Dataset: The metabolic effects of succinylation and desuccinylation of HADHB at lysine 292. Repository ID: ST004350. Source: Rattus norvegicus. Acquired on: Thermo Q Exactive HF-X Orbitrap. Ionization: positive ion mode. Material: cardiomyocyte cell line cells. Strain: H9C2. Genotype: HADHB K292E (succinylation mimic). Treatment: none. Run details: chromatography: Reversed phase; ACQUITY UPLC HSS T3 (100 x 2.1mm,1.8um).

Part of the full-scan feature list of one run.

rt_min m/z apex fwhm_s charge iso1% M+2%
0.93 111.021 8.7e6 4 - - -
0.93 308.090 8.2e6 4 - - -
0.94 132.077 5.2e8 5 1 5 1
0.94 239.105 2.2e8 4 1 9 4
0.94 146.166 1.2e8 4 1 8 -
0.94 120.066 9.3e7 3 1 5 5
0.94 261.087 8.1e7 4 1 10 4
0.94 116.071 7.6e7 7 1 6 -
0.94 90.055 6.2e7 4 1 4 -
0.94 184.073 6.0e7 4 1 5 -
0.94 147.077 3.8e7 4 1 6 -
0.94 283.070 3.7e7 4 1 10 -
0.94 129.139 3.5e7 4 1 6 -
0.94 114.066 2.7e7 5 1 4 -
0.94 112.113 2.2e7 4 - - -
0.94 169.986 1.9e7 15 - - -
0.94 84.045 1.3e7 3 - - -
0.94 84.081 1.2e7 7 - - -
0.94 106.051 1.1e7 4 - - -
0.94 75.045 1.0e7 9 - - -
0.94 403.029 8.9e6 4 - - -
0.94 98.513 8.5e6 4 - - -
0.96 148.061 7.0e7 5 1 6 -
0.96 265.112 1.1e7 4 - - -
0.96 94.066 8.7e6 5 - - -
0.96 134.045 8.2e6 5 - - -
0.97 126.022 1.4e7 4 - - -
0.98 140.011 7.0e7 4 1 2 -
0.98 83.061 5.6e7 6 1 6 -
0.98 262.906 3.3e7 11 - - -
0.98 382.866 1.8e7 11 - - -
0.99 98.985 4.8e8 10 - - -
0.99 131.011 1.2e7 10 - - -
0.99 240.926 8.5e6 11 - - -
1.02 88.076 2.3e7 19 - - -
1.02 89.071 1.4e7 326 - - -
1.02 80.050 1.3e7 31 - - -
1.04 75.064 7.8e6 79 - - -
1.07 163.039 2.2e7 109 - - -
1.08 118.087 8.2e7 13 1 5 -
1.08 127.039 7.9e6 115 - - -
1.09 162.076 1.1e7 5 - - -
1.09 183.081 8.7e6 10 - - -
1.10 103.039 4.1e7 9 1 5 -
1.10 120.966 1.8e7 6 - - -
1.13 175.059 2.2e7 4 - - -
1.13 89.024 1.0e7 10 - - -
1.14 153.077 8.1e8 4 1 4 4
1.14 136.051 1.3e8 4 1 4 4
1.14 150.059 1.2e8 4 1 5 5
1.14 107.072 4.1e7 4 - - -
1.14 330.073 3.3e7 3 - - -
1.14 171.150 3.0e7 4 1 9 -
1.14 219.041 2.5e7 4 - - -
1.14 133.032 2.1e7 4 - - -
1.14 204.063 1.3e7 4 - - -
1.14 450.019 9.3e6 9 - - -
1.15 182.081 4.9e8 4 1 10 1
1.15 86.097 4.1e8 3 1 6 -
1.15 308.090 2.7e8 4 1 12 4
1.15 136.076 9.6e7 4 1 9 -
1.15 307.083 9.1e7 4 2 24 -
1.15 165.055 8.3e7 4 1 8 -
1.15 130.050 6.8e7 5 1 6 -
1.15 348.069 5.4e7 4 1 13 -
1.15 123.044 4.9e7 4 - - -
1.15 428.037 3.8e7 10 1 15 -
1.15 613.160 3.7e7 4 1 24 -
1.15 664.116 3.0e7 3 1 26 -
1.15 95.050 2.8e7 5 - - -
1.15 163.123 2.6e7 4 - - -
1.15 119.049 2.1e7 4 - - -
1.15 136.062 2.0e7 4 - - -
1.15 91.055 1.8e7 4 - - -
1.15 147.044 1.8e7 4 - - -
1.15 148.042 1.3e7 4 - - -
1.15 332.563 1.3e7 4 2 29 -
1.15 124.039 8.9e6 4 - - -
1.17 153.034 1.1e9 5 1 9 -
1.17 170.061 8.4e8 5 1 8 1
1.17 125.040 4.5e8 5 1 8 -
1.17 97.045 4.7e7 5 - - -
1.17 124.056 2.5e7 4 1 11 9
1.17 132.090 1.1e7 7 - - -
1.17 132.114 1.1e7 7 - - -
1.18 194.061 1.7e7 5 - - -
1.18 113.040 9.1e6 4 - - -
1.19 156.138 1.1e7 13 - - -
1.20 139.146 2.8e9 6 1 7 -
1.20 132.102 1.4e9 7 1 7 -
1.20 93.141 7.5e8 6 1 5 -
1.20 138.140 4.5e7 6 - - -
1.20 92.135 1.2e7 5 - - -
1.20 140.143 1.2e7 4 - - -
1.20 161.127 8.7e6 5 - - -
1.22 142.948 1.3e7 16 - - -
1.23 83.061 5.4e7 6 - - -
1.24 218.138 2.2e7 11 - - -
1.28 307.585 1.4e7 5 - - -
1.29 155.974 1.3e7 55 - - -
1.29 84.081 1.2e7 21 - - -
1.30 182.081 9.1e7 4 - - -
1.30 136.076 1.5e7 4 - - -
1.34 123.055 8.1e7 6 1 4 -
1.34 323.070 2.5e7 5 2 26 -
1.37 226.629 1.0e7 5 - - -
1.37 226.123 8.1e6 6 - - -
1.38 84.081 9.9e6 5 - - -
1.39 102.056 3.0e7 126 - - -
1.40 197.001 4.2e7 95 1 8 -
1.43 173.079 9.0e6 9 - - -
1.50 268.105 2.5e7 8 1 11 -
1.50 367.150 1.8e7 9 1 18 4
1.52 83.061 8.7e7 25 - - -
1.54 80.050 1.0e7 8 - - -
1.55 149.023 3.2e7 139 - - -
1.55 279.159 1.8e7 206 - - -
1.55 88.076 1.7e7 22 1 6 -
1.59 186.034 1.1e7 86 - - -
1.59 102.116 9.4e6 40 - - -
1.59 90.527 8.2e6 97 - - -
1.68 88.076 1.8e7 281 - - -
1.68 84.081 1.3e7 18 - - -
1.70 80.050 1.0e7 9 - - -
1.71 149.060 8.4e6 10 1 8 -
1.74 166.086 9.3e8 9 1 10 1
1.74 120.081 4.6e8 9 1 9 -
1.74 103.054 5.8e7 9 1 9 -
1.74 95.050 1.3e7 9 1 9 -
1.74 118.065 1.1e7 9 1 9 -
1.74 107.049 9.9e6 9 1 8 15
1.74 91.055 8.1e6 10 1 10 -
1.75 131.049 1.0e7 9 1 11 -
1.91 83.061 8.6e7 11 - - -
1.95 100.076 1.1e7 15 1 5 -
1.96 80.050 1.1e7 8 - - -
1.96 84.081 1.1e7 9 - - -
1.99 83.061 8.8e7 4 - - -
2.01 217.105 1.7e7 7 1 10 -
2.01 195.123 1.1e7 7 1 7 -
2.03 220.118 1.7e8 8 1 10 1
2.03 242.100 2.7e7 8 1 9 -
2.08 83.061 9.7e7 10 - - -
2.08 84.081 9.5e6 6 - - -
2.16 187.144 2.5e7 4 1 10 -
2.21 210.129 1.1e9 6 1 13 1
2.21 192.095 6.6e8 6 - - -
2.21 193.101 3.4e8 6 1 10 1
2.21 191.089 1.5e8 6 - - -
2.21 209.122 9.5e7 6 - - -
2.21 150.085 4.8e7 4 - - -
2.21 122.090 2.6e7 6 - - -
2.21 148.106 2.5e7 6 - - -
2.21 151.091 1.9e7 6 1 10 -
2.21 164.123 1.7e7 6 1 11 -
2.21 163.117 1.6e7 6 - - -
2.21 232.110 1.6e7 7 1 13 -
2.21 136.106 1.3e7 5 - - -
2.21 147.099 1.1e7 4 - - -
2.21 80.050 1.1e7 20 1 9 -
2.21 419.248 1.1e7 5 1 26 -
2.21 173.079 1.1e7 6 - - -
2.21 149.079 1.1e7 5 - - -
2.21 137.113 1.1e7 5 - - -
2.21 123.097 1.0e7 4 - - -
2.21 149.112 9.2e6 6 1 18 -
2.21 174.085 8.8e6 4 - - -
2.21 121.084 8.1e6 6 - - -
2.23 146.060 1.9e7 6 1 12 -
2.23 144.081 1.1e7 7 - - -
2.23 84.081 1.1e7 12 - - -
2.23 159.092 1.0e7 6 1 16 -
2.24 205.098 3.2e8 6 1 12 1
2.24 188.071 2.7e8 6 1 12 -
2.26 98.513 9.2e6 135 - - -
2.29 146.117 1.8e7 7 1 7 -
2.29 566.887 8.2e6 5 - - -
2.33 200.047 1.2e9 4 1 10 32
2.33 154.042 3.5e8 4 1 9 33
2.33 118.065 3.1e7 7 1 9 -
2.33 119.073 1.5e7 5 - - -
2.33 176.074 1.4e7 6 1 11 6
2.33 239.149 1.3e7 5 1 9 -
2.33 91.055 8.8e6 6 - - -
2.33 261.130 8.1e6 5 - - -
2.38 84.081 1.1e7 4 1 7 -
2.40 154.991 1.4e7 168 - - -
2.44 84.081 9.2e6 6 - - -
2.53 80.050 1.1e7 11 - - -
2.53 84.081 8.3e6 9 - - -
2.60 180.102 9.3e6 5 1 11 -
2.61 305.156 1.6e7 5 2 24 -
2.65 298.097 1.7e8 5 1 13 4
2.65 136.062 2.6e7 6 1 6 -
2.66 80.050 1.1e7 5 1 8 -
2.68 290.151 2.2e7 6 2 32 -
2.69 114.092 3.6e7 11 1 7 -
2.75 130.159 4.1e7 6 1 9 -
2.76 110.021 3.8e7 246 - - -
2.80 552.397 9.2e6 11 - - -
